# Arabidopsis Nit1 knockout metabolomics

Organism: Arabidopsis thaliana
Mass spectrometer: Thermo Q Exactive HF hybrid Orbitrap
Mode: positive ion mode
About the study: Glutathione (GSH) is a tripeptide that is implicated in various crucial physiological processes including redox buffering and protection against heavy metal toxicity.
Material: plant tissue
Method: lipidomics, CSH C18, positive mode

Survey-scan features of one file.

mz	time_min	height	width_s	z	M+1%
863.7626	11.38	3.5e5	4	1	77
898.8380	11.38	4.8e5	3	1	80
216.9230	11.40	1.1e6	119	-	-
910.8385	11.40	5.6e5	4	1	74
283.2749	11.41	3.7e5	61	-	-
214.0340	11.43	4.3e5	9	-	-
545.5092	11.44	8.5e5	4	1	45
846.8074	11.44	7.6e5	4	1	65
851.7631	11.44	5.5e5	4	1	53
213.2320	11.44	3.5e5	4	-	-
214.9532	11.44	3.3e5	4	-	-
236.0724	11.44	2.0e6	56	-	-
214.1021	11.44	1.5e6	33	-	-
150.0269	11.46	3.7e6	4	-	-
976.8860	11.48	7.4e5	3	1	73
214.0320	11.51	3.8e5	12	-	-
149.0179	11.52	4.8e5	8	-	-
149.0307	11.53	3.2e5	11	-	-
545.5090	11.53	1.2e6	4	1	44
226.9517	11.53	1.2e6	140	-	-
880.8330	11.53	3.6e5	5	1	63
158.9643	11.53	3.6e5	11	-	-
130.1615	11.54	4.2e5	16	-	-
163.1331	11.56	1.8e6	9	-	-
218.9202	11.56	4.2e5	55	-	-
214.0349	11.56	3.4e5	4	-	-
214.0994	11.57	1.3e6	11	-	-
352.2489	11.60	5.9e5	50	-	-
1058.9999	11.60	5.0e5	4	1	83
214.1488	11.61	3.5e5	10	-	-
492.4053	11.62	6.1e5	19	-	-
367.2679	11.62	1.1e6	100	-	-
121.0286	11.62	4.1e5	12	-	-
737.6964	11.64	7.0e5	5	-	-
159.1170	11.64	5.0e5	6	-	-
203.1798	11.65	3.1e6	5	-	-
287.2737	11.65	2.8e6	5	1	21
273.2580	11.65	2.0e6	5	-	-
233.2267	11.65	2.0e6	5	-	-
229.1955	11.65	1.9e6	5	1	17
313.2893	11.65	1.8e6	5	1	18
215.1798	11.65	1.8e6	5	-	-
247.2424	11.65	1.6e6	5	-	-
371.3164	11.65	1.4e6	3	-	-
245.2267	11.65	1.3e6	4	-	-
301.2893	11.65	1.0e6	4	-	-
163.1483	11.65	1.0e6	4	-	-
752.7257	11.65	7.7e5	3	-	-
187.1483	11.65	7.3e5	3	-	-
258.2301	11.65	6.9e5	4	-	-
447.3477	11.65	6.8e5	7	-	-
136.1205	11.65	6.1e5	2	-	-
207.2111	11.65	5.3e5	5	-	-
165.1640	11.65	4.8e5	3	-	-
181.6772	11.65	4.3e5	4	-	-
193.1954	11.66	8.3e5	4	-	-
707.6720	11.67	2.9e6	5	1	68
367.3364	11.67	6.8e5	4	-	-
179.1797	11.67	6.5e5	4	-	-
181.1710	11.67	4.0e6	5	2	16
135.1170	11.67	3.9e6	5	-	-
149.1328	11.67	3.0e6	5	-	-
181.1762	11.67	2.6e6	5	-	-
219.2110	11.67	2.4e6	5	1	12
189.1640	11.67	2.4e6	5	-	-
370.3278	11.67	2.3e6	5	-	-
181.4218	11.67	2.2e6	5	-	-
181.4269	11.67	1.4e6	5	-	-
360.8347	11.67	1.4e6	4	-	-
725.6255	11.67	1.3e6	5	-	-
371.3080	11.67	1.3e6	2	-	-
367.4113	11.67	1.2e6	2	-	-
244.2145	11.67	1.2e6	5	-	-
201.1640	11.67	1.1e6	5	-	-
751.7091	11.67	9.5e5	4	-	-
241.1953	11.67	7.1e5	4	-	-
145.1014	11.67	7.1e5	5	-	-
260.2458	11.67	6.5e5	4	-	-
361.8014	11.67	3.6e5	3	-	-
235.2425	11.67	3.4e5	4	-	-
173.1329	11.67	3.3e5	3	-	-
749.1242	11.67	3.2e5	3	-	-
257.2267	11.68	3.3e6	5	-	-
386.3782	11.68	1.8e6	5	-	-
271.2424	11.68	8.5e5	5	-	-
387.3823	11.68	7.6e5	4	-	-
261.2580	11.68	7.3e5	4	-	-
177.1642	11.68	3.2e5	3	-	-
259.2424	11.69	2.0e6	5	-	-
205.1954	11.69	1.6e6	5	-	-
285.2580	11.69	1.5e6	5	1	21
217.1953	11.69	1.4e6	5	1	24
133.1013	11.69	1.3e6	5	-	-
378.1751	11.69	1.0e6	5	-	-
162.1361	11.69	8.5e5	5	-	-
745.6274	11.69	1.2e6	7	1	59
299.2738	11.69	9.3e5	2	-	-
163.1331	11.72	1.7e6	8	-	-
214.0708	11.72	4.8e5	2	-	-
886.8386	11.72	1.3e6	3	1	56
214.1004	11.72	1.3e6	13	-	-
149.0305	11.73	3.2e5	3	-	-
926.8701	11.74	3.7e5	3	1	61
214.1453	11.75	4.1e5	18	-	-
135.0840	11.75	3.5e5	6	-	-
216.9231	11.77	7.8e5	18	-	-
150.0269	11.77	4.0e6	2	-	-
226.9517	11.77	8.6e5	13	-	-
978.9059	11.77	6.5e5	3	1	87
131.1626	11.79	3.0e6	9	-	-
130.1615	11.79	4.7e5	3	-	-
214.0707	11.79	3.7e5	7	-	-
874.8395	11.80	3.5e5	3	1	66
317.1153	11.81	6.2e5	17	1	15
545.5089	11.81	4.2e5	3	1	52
214.1483	11.83	4.2e5	10	-	-
908.8658	11.84	9.3e5	3	1	62
210.0845	11.84	3.6e5	2	-	-
913.8210	11.84	3.2e5	3	1	67
579.2935	11.85	3.4e5	10	-	-
435.3225	11.87	3.2e5	5	-	-
214.1058	11.88	7.2e5	6	-	-
149.0299	11.90	3.8e5	4	-	-
980.7803	11.91	3.8e5	2	2	107
1127.0634	11.94	1.2e6	3	1	89
214.1090	11.94	3.5e5	7	-	-
369.3522	11.95	1.7e6	4	1	26
914.8706	11.96	1.5e6	3	1	62
954.9016	11.96	6.7e5	3	1	93
1017.7897	11.97	8.0e5	2	2	192
608.6714	11.97	6.0e5	3	1	45
1020.2873	11.97	6.0e5	2	-	-
214.0332	11.97	4.6e5	18	-	-
1020.7875	11.97	3.5e5	2	-	-
988.3053	11.99	4.7e5	2	2	132
545.5092	11.99	4.4e5	2	1	41
663.4548	12.00	4.1e5	17	-	-
902.8694	12.00	3.5e5	2	-	-
1054.2983	12.01	6.6e5	2	2	193
1024.8151	12.04	5.4e5	2	2	144
1091.3083	12.06	1.4e6	2	2	184
1095.8063	12.06	7.2e5	2	-	-
131.1626	12.07	3.4e6	2	-	-
1061.8250	12.07	6.8e5	2	2	147
149.0305	12.07	4.0e5	5	-	-
214.1091	12.08	3.3e5	2	-	-
1128.3177	12.08	2.1e6	2	2	199
1195.1257	12.08	5.6e5	2	1	77
1098.8343	12.09	8.8e5	1	2	149
613.5724	12.09	6.7e5	2	1	47
947.8573	12.09	6.2e5	2	1	56
131.1626	12.10	3.5e6	8	-	-
1165.3277	12.11	2.5e6	2	2	203
1135.8434	12.11	8.9e5	2	2	152
545.5088	12.11	3.2e5	3	-	-
1172.8533	12.12	7.1e5	2	2	172
1175.8501	12.12	5.1e5	2	-	-
149.0303	12.12	4.7e5	4	-	-
982.9333	12.12	4.7e5	3	1	69
788.8591	12.12	4.0e5	2	-	-
149.0175	12.13	7.7e5	13	-	-
535.4308	12.14	1.4e6	2	1	56
871.5751	12.14	3.8e5	4	-	-
214.0743	12.15	6.6e5	17	-	-
996.9489	12.16	1.4e6	2	1	81
613.5720	12.17	6.3e5	2	-	-
543.4932	12.17	3.1e5	2	-	-
970.9333	12.17	3.2e6	2	1	66
397.3836	12.19	3.3e5	3	-	-
135.0840	12.19	4.0e5	12	-	-
1010.9634	12.20	3.4e5	2	1	82
131.1626	12.21	3.8e6	8	-	-
192.0739	12.21	3.3e5	2	-	-
998.9649	12.24	1.3e6	2	1	91
149.0296	12.25	4.1e5	9	-	-
213.1914	12.26	4.7e5	33	-	-
209.0812	12.27	3.5e6	3	1	12
492.4055	12.27	1.3e6	36	1	37
192.0738	12.27	4.4e5	2	-	-
397.3834	12.27	3.9e5	3	-	-
211.1940	12.27	1.5e6	36	-	-
214.0706	12.28	3.8e5	3	-	-
225.2096	12.29	1.2e6	36	-	-
1026.9972	12.29	6.3e5	2	1	76
367.3365	12.32	1.1e6	2	1	35
1042.9896	12.32	5.2e5	1	-	-
149.0302	12.33	5.7e5	13	-	-
135.0840	12.34	4.4e5	10	-	-
214.1092	12.34	4.3e5	16	-	-
214.0709	12.35	4.1e5	4	-	-
214.1476	12.36	4.8e5	14	-	-
659.6350	12.37	3.3e6	2	1	50
1115.0850	12.37	1.9e6	2	1	101
1130.1049	12.37	7.2e5	1	-	-
1129.0990	12.37	5.3e5	2	-	-
1073.0234	12.37	4.0e5	2	-	-
161.1327	12.37	3.3e5	2	-	-
214.0743	12.38	7.2e5	27	-	-
479.3934	12.39	1.6e6	39	-	-
338.3422	12.39	7.3e5	50	-	-
130.1535	12.39	3.1e5	16	-	-
532.4403	12.40	6.4e5	40	-	-
381.2837	12.40	6.0e5	36	-	-
214.0307	12.40	3.5e5	12	-	-
214.9530	12.40	3.5e5	6	-	-
144.1750	12.42	1.1e6	55	-	-
130.1615	12.42	8.9e5	16	-	-
142.0043	12.42	3.3e5	12	-	-
214.0995	12.45	1.3e6	17	-	-
279.1740	12.45	9.1e5	33	-	-
857.7399	12.46	8.5e5	3	1	61
419.3162	12.47	3.8e5	19	-	-
206.0897	12.49	3.0e6	57	-	-
367.2680	12.49	2.4e6	42	1	19
279.1776	12.49	9.1e5	52	-	-
371.2410	12.49	4.2e5	20	-	-
130.1650	12.49	4.2e5	26	-	-
167.0342	12.49	1.4e6	8	-	-
210.0844	12.49	5.0e5	5	-	-
214.1091	12.52	4.3e5	8	-	-
214.0804	12.53	1.8e6	55	-	-
279.1453	12.53	7.8e5	14	-	-
163.1331	12.54	1.9e6	14	-	-
323.1971	12.55	1.1e6	29	-	-
283.2750	12.55	5.2e5	34	-	-
214.1459	12.55	4.2e5	13	-	-
227.2068	12.56	3.8e5	29	-	-
301.1951	12.56	3.4e5	8	-	-
281.1654	12.56	2.2e6	58	-	-
149.0166	12.56	6.1e5	8	-	-
121.0287	12.56	5.7e5	45	-	-
135.0840	12.56	4.5e5	6	-	-
130.1536	12.56	3.3e5	5	-	-
209.0812	12.57	3.4e6	4	1	13
191.0707	12.57	2.7e6	4	1	14
380.2801	12.57	2.0e6	42	-	-
159.0113	12.57	1.8e6	49	-	-
265.1441	12.57	6.2e5	19	-	-
369.3525	12.57	5.6e5	2	-	-
359.1002	12.57	3.8e5	9	-	-
352.2489	12.58	1.0e6	46	-	-
254.8242	12.58	3.7e5	14	-	-
279.1363	12.58	3.3e5	14	-	-
338.2334	12.59	8.3e5	19	-	-
149.0181	12.59	7.0e5	8	-	-
214.0709	12.59	4.3e5	10	-	-
393.2911	12.59	9.0e5	51	-	-
149.0306	12.61	4.7e5	6	-	-
256.8210	12.63	4.5e5	14	-	-
214.0337	12.64	4.9e5	38	-	-
435.3225	12.64	4.6e5	19	-	-
237.0758	12.64	3.7e5	9	-	-
130.1532	12.64	3.3e5	2	-	-
130.1639	12.65	4.1e5	7	-	-
277.9110	12.66	5.0e5	19	-	-
279.1362	12.66	3.2e5	3	-	-
132.1385	12.66	1.0e6	54	1	8
579.2937	12.67	3.8e5	5	-	-
413.2669	12.68	3.8e6	11	1	27
236.0722	12.68	3.0e6	25	-	-
208.8915	12.68	4.2e5	3	-	-
129.1025	12.68	7.8e5	24	-	-
206.8942	12.68	4.9e5	3	-	-
216.9230	12.69	3.0e6	3	-	-
156.1134	12.69	2.1e6	7	1	8
410.8568	12.69	5.5e5	2	-	-
342.8694	12.69	4.3e5	2	-	-
412.8535	12.69	3.8e5	2	-	-
243.9421	12.69	3.4e5	3	-	-
247.1670	12.70	2.8e6	3	1	12
362.9269	12.70	2.7e6	2	-	-
430.9144	12.70	2.4e6	2	-	-
317.1154	12.70	2.3e6	2	1	18
498.9021	12.70	1.4e6	1	-	-
294.9395	12.70	1.3e6	2	-	-
352.8981	12.70	1.3e6	2	-	-
158.9643	12.70	1.3e6	2	-	-
420.8855	12.70	1.2e6	2	-	-
488.8733	12.70	1.1e6	2	-	-
218.9201	12.70	1.0e6	3	-	-
556.8607	12.70	8.1e5	1	-	-
429.2409	12.70	7.0e5	2	-	-
178.0953	12.70	6.0e5	3	-	-
284.9106	12.70	5.9e5	2	-	-
422.8823	12.70	5.6e5	1	-	-
242.9261	12.70	4.9e5	2	-	-
354.8949	12.70	3.6e5	2	-	-
478.8444	12.70	3.5e5	2	-	-
252.0461	12.71	7.7e5	9	-	-
300.1451	12.71	3.4e6	4	-	-
242.1211	12.71	2.3e6	3	1	11
187.0579	12.71	1.7e6	4	1	18
258.0980	12.71	1.7e6	5	-	-
200.0741	12.71	1.1e6	4	1	7
420.9689	12.71	5.9e5	2	-	-
488.9565	12.71	4.1e5	2	-	-
198.9569	12.72	1.3e6	2	-	-
284.9939	12.72	1.3e6	3	-	-
146.1654	12.72	1.3e6	2	-	-
324.2175	12.73	2.9e6	6	1	22
128.9537	12.73	2.2e6	1	-	-
188.9281	12.73	3.7e5	3	-	-
264.9288	12.73	7.3e5	3	-	-
332.9161	12.73	3.3e5	3	-	-
258.1503	12.74	5.7e5	7	-	-
362.9269	12.75	1.2e6	4	1	4
430.9146	12.75	1.0e6	4	1	5
294.9396	12.75	7.4e5	5	-	-
352.8981	12.75	6.0e5	6	-	-
178.0954	12.75	4.4e5	7	-	-
163.1331	12.76	1.5e6	18	-	-
420.8856	12.76	5.6e5	4	-	-
164.9208	12.79	1.1e6	11	-	-
214.1484	12.88	3.4e5	16	-	-
